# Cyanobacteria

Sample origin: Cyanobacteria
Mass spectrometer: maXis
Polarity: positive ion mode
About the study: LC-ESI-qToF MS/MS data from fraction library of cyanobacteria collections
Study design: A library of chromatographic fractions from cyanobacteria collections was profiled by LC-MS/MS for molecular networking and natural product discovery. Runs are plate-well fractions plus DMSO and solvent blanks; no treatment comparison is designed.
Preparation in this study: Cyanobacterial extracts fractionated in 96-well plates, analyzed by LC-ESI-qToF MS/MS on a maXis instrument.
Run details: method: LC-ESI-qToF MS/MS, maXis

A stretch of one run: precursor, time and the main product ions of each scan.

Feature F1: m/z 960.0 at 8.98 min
216.1  4.7 | 227.0  7.9
230.2  5.0 | 242.9  4.7
283.3  4.6 | 332.3  4.6
402.8  4.2 | 411.2  4.6
424.2  4.2 | 427.3  5.3
442.3  7.1 | 525.3  4.9
654.4  4.7 | 655.0  4.5
803.3  5.1 | 825.4  5.7
828.7  5.5 | 851.7  4.4
868.6  6.8 | 869.7  4.7
874.7  4.3 | 875.2  6.4
875.7  4.4 | 881.7  4.4
895.3  4.9 | 903.8  4.6
960.0  100.0 | 960.1  6.1

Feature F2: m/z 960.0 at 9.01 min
199.1  7.0 | 226.9  25.9
227.1  6.6 | 340.9  6.2
366.0  6.1 | 377.9  7.0
419.8  6.2 | 437.2  5.2
494.3  5.7 | 524.8  7.9
536.8  5.0 | 626.7  6.3
744.5  5.3 | 754.7  5.2
761.8  5.6 | 773.8  5.0
800.7  5.0 | 802.7  6.7
820.8  5.8 | 853.7  5.0
875.7  5.0 | 878.9  5.7
880.3  5.2 | 884.2  5.7
909.2  6.0 | 911.7  6.9
959.7  5.2 | 960.0  100.0

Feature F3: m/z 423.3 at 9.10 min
122.1  3.3 | 133.0  2.7
193.0  3.7 | 203.6  4.4
226.9  3.1 | 288.9  22.5
295.2  3.0 | 307.9  3.4
314.2  2.1 | 324.9  2.7
338.8  2.4 | 362.4  2.9
384.8  3.3 | 403.7  3.4
408.2  2.5 | 421.2  7.1
423.1  2.4 | 423.3  3.3
423.3  100.0

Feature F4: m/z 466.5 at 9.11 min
168.9  4.9 | 174.9  5.5
240.8  5.4 | 262.9  6.2
356.9  5.3 | 401.2  5.3
466.4  4.0 | 466.4  4.6
466.5  100.0

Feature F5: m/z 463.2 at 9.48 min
240.3  30.8 | 242.3  39.3
404.2  36.7 | 461.4  33.3
463.2  100.0

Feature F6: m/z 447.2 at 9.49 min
131.1  3.7 | 131.1  3.0
135.0  3.6 | 159.0  3.3
161.1  3.0 | 162.9  3.7
165.1  3.3 | 189.0  4.4
225.0  3.2 | 227.0  7.4
243.9  6.0 | 264.9  3.4
294.9  3.4 | 295.0  4.3
299.1  6.0 | 341.0  3.3
352.9  3.4 | 353.8  4.0
392.2  3.6 | 399.8  3.8
411.2  100.0 | 412.3  20.6
413.3  4.3 | 415.3  3.5
445.3  3.9 | 447.2  87.1
447.4  3.5 | 447.4  3.1

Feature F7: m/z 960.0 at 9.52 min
219.1  7.6 | 226.9  13.8
243.9  7.6 | 283.1  7.3
353.8  8.0 | 424.9  7.3
442.3  8.0 | 462.4  10.1
498.9  9.0 | 505.4  8.2
565.5  8.4 | 660.7  12.4
660.8  11.1 | 685.8  8.8
781.6  8.8 | 796.8  10.5
830.7  7.5 | 854.7  8.6
863.2  7.5 | 873.3  7.8
882.7  10.7 | 889.3  12.6
892.7  7.5 | 896.2  7.6
910.8  8.2 | 923.7  8.4
931.7  7.5 | 960.0  100.0

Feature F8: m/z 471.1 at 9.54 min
116.1  2.5 | 128.1  3.6
159.0  2.1 | 172.1  15.4
173.1  3.5 | 192.1  1.8
208.1  3.8 | 227.0  3.6
258.2  2.1 | 258.9  2.3
268.0  2.4 | 268.9  1.9
286.0  4.0 | 288.0  4.1
327.0  1.8 | 327.9  2.0
338.0  2.0 | 371.2  2.5
400.2  2.4 | 450.5  1.9
457.0  2.0 | 467.5  4.7
468.5  7.8 | 469.2  2.3
469.6  1.9 | 471.1  100.0
471.3  2.1 | 471.3  8.9

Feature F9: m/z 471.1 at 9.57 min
89.1  2.2 | 116.1  6.3
116.1  2.4 | 117.1  2.7
133.0  1.6 | 172.1  15.5
173.1  5.1 | 174.1  1.6
188.1  1.6 | 268.0  2.5
270.0  3.8 | 286.0  1.8
287.0  1.7 | 288.0  4.0
319.2  1.7 | 341.5  1.5
380.2  1.6 | 390.3  2.2
397.2  1.6 | 433.2  1.5
438.3  1.8 | 454.3  1.5
467.5  1.6 | 468.5  6.6
469.3  2.3 | 471.1  100.0
471.2  1.8 | 471.3  5.5

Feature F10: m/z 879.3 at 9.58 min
108.8  9.4 | 159.0  7.4
172.1  12.9 | 173.1  7.8
184.0  7.8 | 227.0  14.7
232.9  6.9 | 252.9  6.5
270.0  6.7 | 287.2  11.3
288.0  6.5 | 336.9  12.7
407.2  7.4 | 454.3  6.7
456.4  9.5 | 471.1  100.0
471.2  10.4 | 472.1  25.1
473.1  35.2 | 473.4  8.5
474.1  16.6 | 476.1  9.4
479.3  7.1 | 515.3  6.9
552.1  7.2 | 573.5  7.4
749.8  8.8 | 809.3  7.4

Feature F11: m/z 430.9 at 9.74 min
135.1  5.6 | 149.0  7.7
159.0  25.0 | 177.1  6.0
184.9  6.8 | 210.4  5.6
217.0  6.3 | 227.0  100.0
228.0  6.1 | 229.0  7.9
252.9  6.1 | 257.1  11.0
290.1  7.6 | 294.9  6.8
322.8  7.9 | 326.1  5.6
333.1  6.0 | 362.9  6.1
363.2  6.6 | 368.3  7.6
370.2  5.6 | 373.8  6.3
387.4  6.9 | 429.2  5.6
429.3  5.5 | 431.2  11.6

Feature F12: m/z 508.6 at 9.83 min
140.1  8.3 | 177.1  5.9
189.0  7.6 | 226.9  7.3
242.3  6.2 | 243.9  7.5
254.3  6.0 | 263.1  7.6
290.2  5.9 | 290.9  7.6
304.9  7.3 | 310.1  7.2
320.0  7.5 | 326.2  6.3
341.3  6.8 | 367.2  7.2
414.8  8.5 | 415.8  5.9
439.3  5.9 | 442.9  5.9
453.8  7.6 | 471.1  7.5
474.8  6.7 | 492.5  8.3
493.9  7.3 | 506.6  7.2
508.3  9.9 | 508.6  100.0
